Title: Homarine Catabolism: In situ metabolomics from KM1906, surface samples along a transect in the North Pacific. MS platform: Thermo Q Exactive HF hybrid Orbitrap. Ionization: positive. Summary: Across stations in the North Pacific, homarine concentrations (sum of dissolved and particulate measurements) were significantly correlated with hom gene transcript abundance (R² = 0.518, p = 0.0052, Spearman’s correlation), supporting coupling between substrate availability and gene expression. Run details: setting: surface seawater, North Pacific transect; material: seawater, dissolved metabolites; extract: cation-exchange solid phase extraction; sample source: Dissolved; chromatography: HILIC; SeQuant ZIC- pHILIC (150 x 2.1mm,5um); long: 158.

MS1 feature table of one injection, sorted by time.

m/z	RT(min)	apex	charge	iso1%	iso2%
171.084	7.24	2.1e4	-	-	-
181.644	7.25	4.6e4	-	-	-
180.383	7.25	4.5e4	-	-	-
60.058	7.25	4.1e4	-	-	-
70.041	7.25	3.2e4	-	-	-
75.094	7.25	2.9e4	-	-	-
198.185	7.25	2.4e4	-	-	-
324.217	7.25	2.4e4	-	-	-
227.464	7.27	4.1e4	-	-	-
106.053	7.27	3.8e4	-	-	-
552.871	7.27	2.9e4	-	-	-
209.013	7.27	2.6e4	-	-	-
240.918	7.27	2.2e4	-	-	-
136.062	7.27	2.1e4	-	-	-
125.108	7.29	6.0e4	-	-	-
199.127	7.29	5.3e4	-	-	-
90.916	7.29	3.6e4	-	-	-
195.122	7.29	3.0e4	-	-	-
183.161	7.29	2.9e4	-	-	-
256.059	7.29	2.8e4	-	-	-
63.064	7.29	2.8e4	-	-	-
135.011	7.29	2.5e4	-	-	-
115.948	7.30	5.0e4	-	-	-
104.969	7.30	3.4e4	-	-	-
113.071	7.30	2.5e4	-	-	-
216.096	7.32	5.0e4	-	-	-
163.001	7.32	5.0e4	-	-	-
105.034	7.32	2.8e4	-	-	-
73.085	7.32	2.8e4	-	-	-
342.107	7.32	2.6e4	-	-	-
187.126	7.32	2.4e4	-	-	-
100.937	7.33	7.9e4	-	-	-
136.022	7.33	6.3e4	-	-	-
354.051	7.33	5.9e4	-	-	-
93.045	7.33	3.8e4	-	-	-
382.130	7.33	3.1e4	-	-	-
141.963	7.33	2.9e4	-	-	-
104.107	7.33	2.1e4	-	-	-
136.994	7.35	6.3e4	-	-	-
329.280	7.35	5.4e4	-	-	-
175.072	7.35	4.8e4	-	-	-
227.468	7.35	4.5e4	-	-	-
148.097	7.35	4.1e4	-	-	-
98.090	7.35	3.7e4	-	-	-
239.065	7.35	3.3e4	-	-	-
66.035	7.35	3.2e4	-	-	-
162.985	7.35	3.1e4	-	-	-
133.105	7.35	2.9e4	-	-	-
165.988	7.36	8.7e4	-	-	-
105.045	7.36	4.2e4	-	-	-
214.984	7.36	2.6e4	-	-	-
125.082	7.36	2.4e4	-	-	-
213.094	7.36	2.4e4	-	-	-
155.154	7.38	7.5e4	-	-	-
335.978	7.38	4.9e4	-	-	-
355.368	7.38	4.1e4	-	-	-
357.099	7.38	3.3e4	-	-	-
155.107	7.38	3.0e4	-	-	-
260.151	7.39	4.0e4	-	-	-
140.143	7.39	2.7e4	-	-	-
216.067	7.39	2.4e4	-	-	-
150.965	7.41	3.1e4	-	-	-
106.948	7.41	2.8e4	-	-	-
212.033	7.42	3.7e4	-	-	-
211.108	7.42	2.8e4	-	-	-
384.359	7.42	2.6e4	-	-	-
62.073	7.42	2.5e4	-	-	-
316.188	7.44	3.8e4	-	-	-
118.419	7.44	3.4e4	-	-	-
117.755	7.44	3.0e4	-	-	-
138.066	7.44	2.7e4	-	-	-
97.065	7.44	2.7e4	-	-	-
136.022	7.45	6.2e4	-	-	-
77.039	7.45	3.9e4	-	-	-
680.480	7.45	2.9e4	-	-	-
445.165	7.45	2.7e4	-	-	-
154.086	7.45	1.9e4	-	-	-
142.080	7.47	6.8e4	-	-	-
98.091	7.47	5.0e4	-	-	-
240.918	7.47	3.5e4	-	-	-
156.150	7.47	3.2e4	-	-	-
182.153	7.47	2.6e4	-	-	-
183.161	7.48	2.9e4	-	-	-
148.035	7.50	3.6e4	-	-	-
322.910	7.50	3.3e4	-	-	-
536.165	7.50	3.1e4	-	-	-
109.076	7.50	2.8e4	-	-	-
187.126	7.50	2.7e4	-	-	-
248.164	7.50	2.4e4	-	-	-
130.123	7.50	2.2e4	-	-	-
141.066	7.51	6.5e4	-	-	-
178.123	7.51	2.5e4	-	-	-
78.956	7.51	2.3e4	-	-	-
250.051	7.53	7.8e4	-	-	-
286.117	7.53	4.3e4	-	-	-
98.985	7.53	3.3e4	-	-	-
343.154	7.53	2.2e4	-	-	-
319.055	7.53	2.2e4	-	-	-
115.076	7.53	2.0e4	-	-	-
126.104	7.55	5.4e4	-	-	-
159.157	7.55	5.3e4	-	-	-
60.058	7.55	4.7e4	-	-	-
118.154	7.55	3.6e4	-	-	-
243.207	7.55	2.4e4	-	-	-
227.464	7.56	3.4e4	-	-	-
399.109	7.56	2.9e4	-	-	-
66.035	7.56	2.8e4	-	-	-
188.027	7.56	2.6e4	-	-	-
176.139	7.58	7.9e4	-	-	-
87.094	7.58	6.3e4	-	-	-
188.032	7.58	2.3e4	-	-	-
145.986	7.58	2.2e4	-	-	-
182.048	7.58	1.9e4	-	-	-
216.160	7.58	1.8e4	-	-	-
193.095	7.59	4.1e4	-	-	-
256.059	7.59	3.4e4	-	-	-
332.186	7.59	2.6e4	-	-	-
251.223	7.59	2.2e4	-	-	-
520.355	7.59	2.0e4	-	-	-
708.512	7.61	2.3e4	-	-	-
148.039	7.61	2.3e4	-	-	-
342.107	7.61	2.1e4	-	-	-
355.934	7.61	1.8e4	-	-	-
214.984	7.63	3.1e4	-	-	-
84.058	7.63	2.7e4	-	-	-
420.332	7.63	2.6e4	-	-	-
357.099	7.63	2.3e4	-	-	-
117.139	7.63	2.2e4	-	-	-
166.975	7.63	2.1e4	-	-	-
102.067	7.63	2.0e4	-	-	-
185.103	7.63	1.8e4	-	-	-
313.176	7.63	1.7e4	-	-	-
140.046	7.64	8.0e4	-	-	-
198.128	7.64	2.0e4	-	-	-
168.158	7.64	1.8e4	-	-	-
234.134	7.66	1.9e4	-	-	-
142.080	7.67	5.2e4	-	-	-
197.067	7.67	4.6e4	-	-	-
300.885	7.67	3.9e4	-	-	-
98.091	7.67	3.6e4	-	-	-
234.918	7.67	3.0e4	-	-	-
130.065	7.67	1.9e4	-	-	-
114.067	7.69	1.9e4	-	-	-
422.870	7.69	1.6e4	-	-	-
71.069	7.69	1.5e4	-	-	-
116.053	7.69	1.5e4	-	-	-
190.050	7.70	6.5e4	-	-	-
164.092	7.70	4.9e4	-	-	-
100.051	7.70	3.9e4	-	-	-
259.997	7.70	3.2e4	-	-	-
110.060	7.70	2.1e4	-	-	-
130.050	7.70	1.9e4	-	-	-
194.067	7.70	1.6e4	-	-	-
286.213	7.70	1.5e4	-	-	-
140.107	7.72	2.2e4	-	-	-
189.087	7.72	1.7e4	-	-	-
330.264	7.72	1.6e4	-	-	-
506.040	7.73	1.5e4	-	-	-
129.091	7.73	1.5e4	-	-	-
98.024	7.75	8.4e4	-	-	-
318.028	7.75	2.5e4	-	-	-
164.982	7.75	1.8e4	-	-	-
71.050	7.75	1.7e4	-	-	-
218.970	7.76	2.3e4	-	-	-
109.076	7.76	1.9e4	-	-	-
113.035	7.78	1.5e4	-	-	-
186.087	7.80	3.3e4	-	-	-
174.113	7.80	2.1e4	-	-	-
275.104	7.80	1.6e4	-	-	-
263.041	7.80	1.5e4	-	-	-
175.083	7.81	5.3e4	-	-	-
145.097	7.81	2.0e4	-	-	-
141.034	7.83	3.8e4	-	-	-
158.081	7.83	3.7e4	-	-	-
138.137	7.83	2.4e4	-	-	-
314.147	7.83	2.4e4	-	-	-
402.885	7.83	2.1e4	-	-	-
106.075	7.83	1.7e4	-	-	-
213.160	7.83	1.5e4	-	-	-
191.139	7.85	4.4e4	-	-	-
168.063	7.85	3.2e4	-	-	-
318.300	7.85	1.9e4	-	-	-
137.046	7.85	1.5e4	-	-	-
295.058	7.86	2.2e4	-	-	-
93.138	7.86	2.1e4	-	-	-
160.097	7.86	1.7e4	-	-	-
82.066	7.86	1.7e4	-	-	-
227.212	7.86	1.6e4	-	-	-
139.143	7.88	6.2e4	-	-	-
135.055	7.88	3.5e4	-	-	-
188.128	7.88	1.9e4	-	-	-
130.123	7.88	1.6e4	-	-	-
183.149	7.88	1.6e4	-	-	-
273.254	7.88	1.5e4	-	-	-
147.081	7.89	2.1e4	-	-	-
289.249	7.89	2.0e4	-	-	-
209.013	7.89	1.6e4	-	-	-
109.040	7.91	5.2e4	-	-	-
186.197	7.91	2.2e4	-	-	-
144.081	7.93	1.6e4	-	-	-
